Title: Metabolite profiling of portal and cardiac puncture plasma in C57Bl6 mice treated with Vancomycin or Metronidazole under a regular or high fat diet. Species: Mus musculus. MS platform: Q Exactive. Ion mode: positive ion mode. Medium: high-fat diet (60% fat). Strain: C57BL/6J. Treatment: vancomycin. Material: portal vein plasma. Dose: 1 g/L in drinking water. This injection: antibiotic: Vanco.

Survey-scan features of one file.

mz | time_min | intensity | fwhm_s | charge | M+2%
354.135 | 6.20 | 5.2e5 | 3 | - | -
369.381 | 6.21 | 1.0e6 | 2 | - | -
398.161 | 6.21 | 7.9e5 | 1 | - | -
131.060 | 6.21 | 3.6e5 | 1 | - | -
77.037 | 6.22 | 1.3e6 | 3 | - | -
159.948 | 6.22 | 1.1e6 | 4 | - | -
282.061 | 6.22 | 4.9e5 | 3 | - | -
144.080 | 6.23 | 1.5e6 | 2 | - | -
123.060 | 6.23 | 1.4e6 | 2 | - | -
639.804 | 6.23 | 1.3e6 | 2 | - | -
246.071 | 6.23 | 1.2e6 | 2 | - | -
408.235 | 6.23 | 5.3e5 | 2 | - | -
533.203 | 6.23 | 5.2e5 | 2 | - | -
91.053 | 6.23 | 4.5e5 | 5 | - | -
78.045 | 6.24 | 1.5e6 | 2 | - | -
159.950 | 6.24 | 1.4e6 | 1 | - | -
120.056 | 6.24 | 5.7e5 | 4 | - | -
160.008 | 6.24 | 4.3e5 | 4 | - | -
454.075 | 6.24 | 1.8e6 | 3 | - | -
126.015 | 6.25 | 8.9e5 | 2 | - | -
118.064 | 6.25 | 1.3e6 | 4 | - | -
126.066 | 6.25 | 1.1e6 | 3 | - | -
639.796 | 6.25 | 6.3e5 | 2 | - | -
408.243 | 6.25 | 5.1e5 | 2 | - | -
230.083 | 6.26 | 2.2e6 | 2 | - | -
126.016 | 6.26 | 1.9e6 | 2 | - | -
127.021 | 6.27 | 2.1e6 | 4 | - | -
130.158 | 6.27 | 1.5e6 | 4 | - | -
581.084 | 6.27 | 7.3e5 | 2 | - | -
146.979 | 6.27 | 6.7e5 | 2 | - | -
108.011 | 6.27 | 2.4e6 | 2 | - | -
158.026 | 6.27 | 1.2e6 | 20 | - | -
139.122 | 6.27 | 5.5e5 | 18 | - | -
246.071 | 6.27 | 3.4e5 | 2 | - | -
751.087 | 6.28 | 5.5e5 | 2 | - | -
391.281 | 6.28 | 2.6e5 | 3 | - | -
159.950 | 6.28 | 2.6e5 | 2 | - | -
273.017 | 6.28 | 9.0e5 | 3 | - | -
252.033 | 6.28 | 5.7e5 | 2 | - | -
232.168 | 6.28 | 5.1e5 | 2 | - | -
398.030 | 6.28 | 1.5e6 | 4 | - | -
143.048 | 6.28 | 9.4e5 | 3 | - | -
773.069 | 6.28 | 7.4e5 | 3 | - | -
145.169 | 6.28 | 5.6e5 | 8 | - | -
198.184 | 6.28 | 5.3e5 | 19 | - | -
239.147 | 6.28 | 4.8e5 | 18 | - | -
354.135 | 6.28 | 3.6e5 | 2 | - | -
278.209 | 6.28 | 2.9e5 | 2 | - | -
221.091 | 6.29 | 1.5e6 | 2 | - | -
523.045 | 6.29 | 1.3e6 | 3 | - | -
466.326 | 6.29 | 3.8e5 | 2 | - | -
300.199 | 6.29 | 2.5e5 | 2 | - | -
333.124 | 6.29 | 2.1e5 | 1 | - | -
112.050 | 6.29 | 2.1e5 | 2 | - | -
127.018 | 6.29 | 1.0e6 | 3 | - | -
309.178 | 6.29 | 4.4e5 | 2 | - | -
254.034 | 6.29 | 1.8e5 | 2 | - | -
81.017 | 6.30 | 9.9e5 | 5 | - | -
141.000 | 6.30 | 3.4e5 | 19 | - | -
219.075 | 6.30 | 3.0e5 | 1 | - | -
319.109 | 6.30 | 2.9e5 | 2 | - | -
100.075 | 6.30 | 2.4e5 | 14 | - | -
87.055 | 6.30 | 2.3e5 | 7 | - | -
80.020 | 6.30 | 2.1e5 | 6 | - | -
85.491 | 6.30 | 1.6e5 | 2 | - | -
83.060 | 6.30 | 4.9e5 | 20 | - | -
189.029 | 6.30 | 2.1e5 | 3 | - | -
169.043 | 6.30 | 1.9e5 | 2 | - | -
171.079 | 6.30 | 1.8e5 | 2 | - | -
256.174 | 6.30 | 1.8e5 | 2 | - | -
152.106 | 6.31 | 1.9e6 | 3 | 1 | -
195.122 | 6.31 | 9.8e5 | 19 | - | -
305.205 | 6.31 | 1.8e5 | 1 | - | -
525.040 | 6.31 | 1.7e5 | 2 | - | -
342.137 | 6.31 | 5.2e5 | 2 | - | -
286.272 | 6.31 | 4.1e5 | 3 | - | -
162.075 | 6.31 | 2.4e5 | 3 | - | -
467.294 | 6.32 | 1.8e5 | 3 | - | -
284.205 | 6.32 | 1.6e5 | 4 | - | -
216.068 | 6.33 | 2.4e6 | 3 | 1 | -
169.985 | 6.33 | 8.3e5 | 4 | - | -
116.106 | 6.33 | 1.6e5 | 3 | - | -
173.164 | 6.33 | 3.6e5 | 4 | - | -
141.065 | 6.33 | 2.8e5 | 3 | - | -
142.158 | 6.33 | 2.2e5 | 3 | - | -
175.107 | 6.33 | 1.5e5 | 2 | - | -
80.024 | 6.34 | 4.2e5 | 17 | - | -
257.094 | 6.34 | 1.5e5 | 3 | - | -
173.077 | 6.34 | 3.5e5 | 9 | - | -
132.101 | 6.34 | 2.4e5 | 5 | - | -
240.179 | 6.34 | 2.1e5 | 10 | - | -
130.060 | 6.34 | 1.7e5 | 5 | - | -
160.075 | 6.35 | 1.2e6 | 1 | - | -
135.101 | 6.35 | 2.3e5 | 19 | - | -
438.295 | 6.35 | 3.6e5 | 3 | 1 | -
204.044 | 6.36 | 7.9e5 | 2 | - | -
423.268 | 6.36 | 6.5e5 | 3 | 1 | -
151.096 | 6.36 | 5.6e5 | 18 | - | -
217.103 | 6.36 | 3.3e5 | 8 | - | -
122.096 | 6.36 | 3.0e5 | 18 | - | -
327.065 | 6.36 | 1.0e6 | 4 | - | -
476.304 | 6.36 | 8.9e5 | 4 | 1 | -
291.189 | 6.36 | 1.5e5 | 3 | - | -
81.017 | 6.37 | 8.4e5 | 14 | - | -
171.185 | 6.37 | 7.0e5 | 18 | 1 | -
191.081 | 6.37 | 2.7e5 | 3 | 1 | -
275.169 | 6.37 | 2.1e5 | 3 | - | -
265.080 | 6.37 | 1.8e5 | 3 | - | -
528.295 | 6.37 | 1.5e5 | 3 | - | -
548.272 | 6.37 | 2.7e5 | 3 | - | -
104.061 | 6.38 | 3.4e5 | 3 | - | -
207.112 | 6.38 | 1.8e5 | 3 | - | -
560.324 | 6.38 | 9.5e5 | 6 | 1 | 7
175.086 | 6.38 | 8.9e5 | 3 | 1 | -
221.091 | 6.38 | 5.7e5 | 3 | 1 | -
524.272 | 6.39 | 4.3e5 | 3 | 1 | -
565.279 | 6.39 | 3.8e5 | 4 | - | -
606.136 | 6.39 | 2.1e5 | 4 | - | -
130.060 | 6.39 | 1.6e5 | 11 | - | -
504.304 | 6.39 | 8.2e5 | 3 | 1 | -
104.061 | 6.40 | 4.3e5 | 3 | - | -
116.106 | 6.40 | 2.3e5 | 14 | - | -
226.052 | 6.40 | 1.9e6 | 4 | 1 | -
425.078 | 6.40 | 1.2e6 | 3 | 1 | 9
604.141 | 6.40 | 9.9e5 | 3 | 1 | -
138.091 | 6.40 | 4.0e5 | 4 | 1 | -
196.153 | 6.40 | 1.8e5 | 10 | - | -
121.087 | 6.40 | 1.6e5 | 2 | - | -
121.064 | 6.41 | 6.3e5 | 3 | 1 | -
626.122 | 6.41 | 3.3e5 | 3 | 1 | -
88.112 | 6.41 | 3.2e5 | 6 | - | -
365.103 | 6.41 | 1.9e5 | 6 | - | -
496.373 | 6.41 | 1.5e5 | 3 | - | -
246.015 | 6.41 | 9.1e5 | 5 | 1 | 7
484.187 | 6.41 | 2.2e5 | 3 | 1 | -
258.190 | 6.41 | 1.9e5 | 2 | - | -
261.129 | 6.41 | 1.9e5 | 7 | - | -
468.306 | 6.41 | 1.8e5 | 3 | - | -
80.020 | 6.41 | 1.5e5 | 7 | - | -
103.053 | 6.41 | 1.5e5 | 3 | - | -
204.044 | 6.42 | 5.4e5 | 7 | - | -
124.086 | 6.42 | 4.9e5 | 18 | - | -
244.225 | 6.42 | 2.6e5 | 3 | 1 | -
308.192 | 6.42 | 2.0e5 | 3 | - | -
128.081 | 6.42 | 1.8e5 | 3 | - | -
316.209 | 6.42 | 1.5e5 | 3 | - | -
148.003 | 6.42 | 2.7e5 | 3 | - | -
512.464 | 6.43 | 2.3e5 | 3 | 1 | -
111.091 | 6.43 | 1.7e5 | 6 | - | -
272.231 | 6.43 | 2.2e5 | 2 | 1 | -
163.132 | 6.44 | 6.7e5 | 20 | - | -
277.174 | 6.44 | 3.9e5 | 3 | 1 | -
204.058 | 6.44 | 2.4e5 | 2 | - | -
264.050 | 6.44 | 4.6e5 | 3 | 1 | 6
500.272 | 6.44 | 4.4e5 | 3 | 1 | -
315.135 | 6.45 | 5.7e5 | 3 | 1 | -
101.070 | 6.45 | 6.2e5 | 12 | - | -
443.295 | 6.46 | 1.3e6 | 3 | 1 | -
385.376 | 6.46 | 3.0e5 | 3 | - | -
441.279 | 6.46 | 2.9e5 | 3 | 1 | -
468.342 | 6.46 | 1.5e5 | 3 | - | -
476.272 | 6.47 | 7.5e5 | 3 | 1 | -
762.459 | 6.47 | 3.5e5 | 2 | 1 | -
90.274 | 6.47 | 1.5e5 | 3 | - | -
120.080 | 6.48 | 1.2e6 | 3 | 1 | -
617.349 | 6.48 | 4.3e5 | 2 | 1 | -
77.293 | 6.48 | 2.6e5 | 3 | - | -
264.194 | 6.48 | 2.4e5 | 3 | - | -
204.038 | 6.48 | 2.3e5 | 3 | - | -
353.142 | 6.48 | 8.4e5 | 4 | 1 | -
639.331 | 6.48 | 5.2e5 | 3 | 1 | -
661.313 | 6.48 | 1.7e5 | 2 | 1 | -
167.153 | 6.49 | 4.6e5 | 18 | - | -
449.282 | 6.49 | 1.7e6 | 5 | 1 | 2
90.275 | 6.49 | 2.0e5 | 2 | - | -
409.288 | 6.49 | 1.6e6 | 6 | 1 | -
156.137 | 6.49 | 2.1e5 | 5 | - | -
214.154 | 6.50 | 4.9e5 | 5 | 2 | -
106.823 | 6.51 | 2.9e5 | 5 | - | -
100.111 | 6.52 | 9.0e5 | 4 | 1 | -
171.148 | 6.52 | 8.2e5 | 19 | - | -
272.206 | 6.52 | 8.1e5 | 5 | 1 | -
90.976 | 6.52 | 4.5e5 | 9 | - | -
128.106 | 6.52 | 4.1e5 | 6 | - | -
156.101 | 6.52 | 4.0e5 | 5 | 1 | -
146.153 | 6.52 | 3.9e5 | 3 | - | -
254.196 | 6.52 | 1.6e5 | 5 | - | -
114.066 | 6.52 | 1.9e6 | 1 | - | -
396.179 | 6.52 | 2.2e5 | 5 | - | -
87.055 | 6.52 | 2.0e5 | 6 | - | -
204.039 | 6.52 | 1.7e5 | 5 | - | -
101.070 | 6.53 | 7.5e5 | 7 | - | -
399.305 | 6.53 | 7.7e5 | 3 | 1 | -
100.075 | 6.54 | 1.7e5 | 5 | - | -
217.103 | 6.54 | 1.6e5 | 5 | - | -
102.127 | 6.54 | 1.2e6 | 18 | 1 | -
200.073 | 6.55 | 3.2e5 | 3 | - | -
473.208 | 6.55 | 1.6e5 | 2 | 1 | -
394.182 | 6.56 | 6.4e5 | 6 | - | -
158.153 | 6.56 | 3.2e5 | 4 | - | -
201.068 | 6.56 | 4.4e5 | 3 | 1 | -
160.132 | 6.56 | 2.1e5 | 3 | - | -
456.402 | 6.57 | 1.9e5 | 3 | 1 | -
790.566 | 6.57 | 1.8e6 | 3 | 1 | -
520.330 | 6.57 | 6.3e5 | 3 | 1 | 8
115.063 | 6.57 | 5.5e5 | 3 | - | -
289.045 | 6.57 | 3.8e5 | 3 | - | -
467.240 | 6.57 | 3.7e5 | 2 | - | -
86.071 | 6.57 | 3.0e5 | 3 | - | -
291.043 | 6.57 | 1.7e5 | 3 | - | -
249.105 | 6.57 | 9.1e5 | 3 | 1 | -
790.603 | 6.57 | 7.4e5 | 3 | 1 | -
489.223 | 6.58 | 7.8e5 | 3 | 1 | -
376.164 | 6.58 | 6.1e5 | 3 | 1 | -
454.386 | 6.58 | 1.5e5 | 3 | 1 | -
604.350 | 6.59 | 5.0e5 | 4 | 1 | 9
766.568 | 6.59 | 2.2e6 | 3 | 1 | -
415.300 | 6.59 | 2.9e5 | 3 | 1 | -
86.948 | 6.61 | 1.8e5 | 1 | - | -
89.615 | 6.61 | 1.7e5 | 3 | - | -
89.616 | 6.61 | 2.3e5 | 2 | - | -
448.339 | 6.61 | 1.6e5 | 3 | 1 | -
794.598 | 6.62 | 2.1e6 | 5 | 1 | -
86.948 | 6.62 | 1.1e6 | 1 | - | -
427.386 | 6.62 | 1.6e5 | 3 | 1 | -
794.560 | 6.63 | 3.2e5 | 3 | - | -
792.582 | 6.64 | 9.9e5 | 4 | 1 | -
146.059 | 6.64 | 2.3e5 | 3 | - | -
132.080 | 6.64 | 1.5e5 | 3 | - | -
783.489 | 6.64 | 4.1e5 | 3 | - | -
249.059 | 6.64 | 2.1e5 | 2 | 1 | -
796.612 | 6.65 | 7.4e5 | 4 | 1 | -
87.171 | 6.65 | 4.2e5 | 3 | - | -
87.060 | 6.65 | 2.4e6 | 3 | - | -
227.077 | 6.65 | 2.5e5 | 2 | - | -
159.091 | 6.65 | 5.7e5 | 3 | - | -
195.639 | 6.65 | 4.4e5 | 3 | - | -
792.545 | 6.65 | 3.1e5 | 3 | 1 | -
157.075 | 6.65 | 1.9e5 | 4 | - | -
428.371 | 6.66 | 6.8e5 | 3 | 1 | -
778.531 | 6.66 | 3.4e5 | 3 | - | -
795.564 | 6.66 | 1.6e5 | 4 | - | -
195.889 | 6.66 | 1.6e5 | 3 | - | -
768.546 | 6.67 | 4.7e5 | 3 | 1 | -
87.619 | 6.67 | 2.9e5 | 1 | - | -
234.068 | 6.67 | 1.9e5 | 2 | - | -
798.589 | 6.67 | 5.8e5 | 4 | 1 | -
742.570 | 6.67 | 5.4e5 | 3 | - | -
196.142 | 6.67 | 1.7e5 | 1 | - | -
426.355 | 6.68 | 1.6e6 | 3 | 1 | -
301.119 | 6.68 | 2.8e5 | 2 | - | -
87.174 | 6.69 | 1.8e6 | 3 | - | -
87.172 | 6.69 | 1.1e6 | 3 | - | -
743.573 | 6.69 | 3.0e5 | 3 | - | -
196.897 | 6.69 | 2.4e5 | 3 | - | -
770.561 | 6.69 | 6.6e5 | 5 | 1 | -
196.646 | 6.69 | 5.9e5 | 3 | - | -
87.619 | 6.69 | 4.9e5 | 3 | - | -
754.531 | 6.69 | 3.5e5 | 4 | 1 | -
87.733 | 6.69 | 2.4e5 | 2 | - | -
771.599 | 6.69 | 2.2e5 | 4 | - | -
429.316 | 6.70 | 2.5e6 | 3 | 1 | 3
84.282 | 6.70 | 1.6e6 | 1 | - | -
209.091 | 6.70 | 3.4e5 | 2 | - | -
117.065 | 6.70 | 3.3e5 | 3 | - | -
84.393 | 6.70 | 1.3e6 | 1 | - | -
193.095 | 6.71 | 1.7e5 | 1 | - | -
84.505 | 6.72 | 4.6e5 | 2 | - | -
84.507 | 6.72 | 1.6e6 | 2 | - | -
759.623 | 6.72 | 6.1e5 | 5 | - | -
639.808 | 6.73 | 1.7e5 | 4 | - | -
773.617 | 6.73 | 2.2e5 | 5 | - | -
184.072 | 6.73 | 1.4e6 | 13 | - | -
759.508 | 6.73 | 6.5e5 | 4 | - | -
424.339 | 6.73 | 3.8e5 | 4 | - | -
84.058 | 6.73 | 1.5e5 | 6 | - | -
84.730 | 6.74 | 1.9e5 | 3 | - | -
189.639 | 6.74 | 8.1e5 | 5 | - | -
84.059 | 6.74 | 2.2e5 | 5 | - | -
84.507 | 6.75 | 2.3e6 | 3 | - | -
84.619 | 6.75 | 1.0e6 | 4 | - | -
84.617 | 6.75 | 5.7e5 | 4 | - | -
189.890 | 6.75 | 3.2e5 | 5 | - | -
159.949 | 6.75 | 1.8e5 | 3 | - | -
770.054 | 6.75 | 2.1e5 | 4 | - | -
425.284 | 6.76 | 2.1e5 | 3 | - | -
400.339 | 6.77 | 2.1e6 | 3 | 1 | -
744.548 | 6.77 | 1.7e6 | 3 | 1 | -
744.584 | 6.77 | 1.6e6 | 4 | 1 | -
746.563 | 6.77 | 1.3e6 | 4 | 1 | -
769.553 | 6.77 | 3.3e5 | 1 | - | -
781.046 | 6.77 | 2.6e5 | 3 | - | -
765.603 | 6.77 | 1.6e5 | 3 | - | -
190.142 | 6.77 | 1.6e5 | 3 | - | -
81.615 | 6.77 | 3.9e5 | 1 | - | -
84.731 | 6.77 | 1.8e5 | 1 | - | -
775.632 | 6.77 | 1.6e5 | 3 | - | -
730.532 | 6.77 | 2.1e6 | 3 | 1 | -
81.616 | 6.77 | 6.4e5 | 3 | - | -
718.568 | 6.77 | 5.4e5 | 4 | - | -
166.085 | 6.78 | 1.3e6 | 1 | - | -
81.393 | 6.78 | 2.1e5 | 3 | - | -
782.052 | 6.78 | 2.1e5 | 3 | - | -
776.607 | 6.78 | 1.9e5 | 3 | 1 | -
774.629 | 6.78 | 1.8e5 | 3 | - | -
564.355 | 6.78 | 5.4e5 | 3 | - | -
81.617 | 6.79 | 1.0e6 | 2 | - | -
101.070 | 6.79 | 4.8e5 | 3 | - | -
791.628 | 6.79 | 4.7e5 | 5 | 1 | -
81.728 | 6.79 | 4.0e5 | 3 | - | -
719.572 | 6.79 | 3.1e5 | 3 | - | -
81.727 | 6.79 | 2.2e5 | 3 | - | -
748.576 | 6.79 | 6.0e5 | 3 | 1 | -
720.548 | 6.79 | 5.5e5 | 3 | 1 | 21
398.324 | 6.79 | 4.0e5 | 3 | - | -
88.075 | 6.80 | 3.6e5 | 3 | - | -
704.516 | 6.80 | 1.8e5 | 3 | 1 | -
158.092 | 6.80 | 2.2e6 | 4 | 1 | -
720.584 | 6.80 | 1.5e6 | 4 | 1 | 12
768.581 | 6.80 | 2.0e5 | 2 | - | -
706.532 | 6.81 | 1.7e6 | 3 | 1 | 14
768.543 | 6.81 | 1.9e5 | 4 | 2 | -
191.080 | 6.81 | 2.2e5 | 4 | - | -
653.330 | 6.81 | 1.8e5 | 4 | - | -
728.514 | 6.81 | 1.7e5 | 3 | - | -
213.062 | 6.81 | 1.7e5 | 3 | - | -
102.127 | 6.82 | 1.2e6 | 3 | - | -
648.375 | 6.82 | 8.7e5 | 4 | 1 | 9
128.130 | 6.82 | 7.9e5 | 1 | - | -
301.283 | 6.82 | 3.5e5 | 4 | 1 | -
193.096 | 6.82 | 2.4e5 | 3 | - | -
427.300 | 6.82 | 1.9e5 | 12 | - | -
81.017 | 6.82 | 4.2e5 | 9 | - | -
371.324 | 6.82 | 3.2e5 | 3 | 1 | -
393.306 | 6.82 | 2.5e5 | 3 | 1 | -
80.024 | 6.82 | 1.7e5 | 11 | - | -
121.083 | 6.82 | 1.1e6 | 1 | - | -
347.140 | 6.82 | 3.9e5 | 3 | 1 | -
272.206 | 6.83 | 4.1e5 | 3 | 1 | -
250.178 | 6.83 | 1.6e5 | 3 | - | -
175.139 | 6.83 | 2.4e6 | 1 | - | -
149.059 | 6.83 | 6.9e5 | 3 | 1 | -
118.064 | 6.83 | 2.6e5 | 10 | 1 | -
221.091 | 6.83 | 2.5e5 | 3 | - | -
174.126 | 6.83 | 1.7e5 | 3 | - | -
144.981 | 6.84 | 8.1e5 | 5 | 1 | 53
190.085 | 6.84 | 2.6e5 | 4 | 1 | -
207.111 | 6.84 | 1.5e5 | 4 | - | -
131.048 | 6.84 | 4.4e5 | 3 | 1 | -
103.054 | 6.84 | 1.6e5 | 3 | - | -
167.083 | 6.85 | 3.2e5 | 3 | - | -
188.067 | 6.85 | 3.0e5 | 2 | - | -
397.108 | 6.85 | 1.7e5 | 3 | 1 | -
210.049 | 6.85 | 2.0e6 | 3 | 1 | -
157.109 | 6.85 | 1.9e5 | 2 | - | -
794.559 | 6.85 | 1.6e5 | 5 | 2 | -
127.124 | 6.86 | 9.9e5 | 3 | - | -
776.573 | 6.86 | 2.6e5 | 4 | 1 | 18
774.557 | 6.86 | 1.9e5 | 6 | 1 | -
218.099 | 6.86 | 1.1e6 | 3 | 1 | -
405.158 | 6.86 | 2.0e5 | 2 | - | -
372.308 | 6.86 | 5.9e5 | 3 | 1 | -
370.292 | 6.86 | 4.7e5 | 3 | 1 | -
130.158 | 6.86 | 4.3e5 | 5 | 1 | -
171.184 | 6.87 | 4.8e5 | 37 | - | -
114.066 | 6.87 | 1.6e5 | 10 | - | -
101.070 | 6.87 | 7.5e5 | 5 | - | -
88.112 | 6.87 | 5.3e5 | 3 | 1 | -
135.101 | 6.87 | 2.5e5 | 12 | - | -
171.148 | 6.89 | 1.2e6 | 1 | - | -
102.127 | 6.89 | 1.7e6 | 5 | - | -
116.143 | 6.89 | 2.0e5 | 4 | - | -
145.169 | 6.90 | 2.6e5 | 12 | 1 | -
100.111 | 6.90 | 2.4e5 | 35 | - | -
143.153 | 6.90 | 4.6e5 | 35 | - | -
151.096 | 6.90 | 3.4e5 | 35 | - | -
182.080 | 6.90 | 1.0e6 | 1 | - | -
101.070 | 6.90 | 9.0e5 | 2 | - | -
130.097 | 6.90 | 3.8e5 | 4 | - | -
173.200 | 6.90 | 2.9e5 | 10 | 1 | -
139.122 | 6.90 | 2.5e5 | 11 | - | -
87.055 | 6.91 | 1.6e5 | 9 | - | -
128.081 | 6.92 | 9.0e5 | 2 | 1 | 15
286.221 | 6.92 | 3.6e5 | 3 | 1 | -
117.138 | 6.92 | 1.5e5 | 7 | - | -
101.070 | 6.92 | 8.6e5 | 4 | - | -
158.153 | 6.92 | 3.9e5 | 3 | 1 | -
124.086 | 6.92 | 3.8e5 | 10 | - | -
83.060 | 6.92 | 3.5e5 | 11 | - | -
146.164 | 6.92 | 1.8e5 | 6 | - | -
195.122 | 6.93 | 5.5e5 | 34 | - | -
116.106 | 6.93 | 1.5e5 | 8 | - | -
155.010 | 6.93 | 4.9e5 | 3 | - | -
72.080 | 6.94 | 9.9e5 | 1 | - | -
347.296 | 6.94 | 3.2e5 | 4 | 1 | -
198.184 | 6.94 | 3.9e5 | 37 | - | -
72.080 | 6.95 | 1.8e6 | 1 | - | -
74.060 | 6.95 | 2.7e5 | 4 | - | -
100.075 | 6.95 | 2.5e5 | 34 | - | -
261.129 | 6.95 | 2.0e5 | 9 | - | -
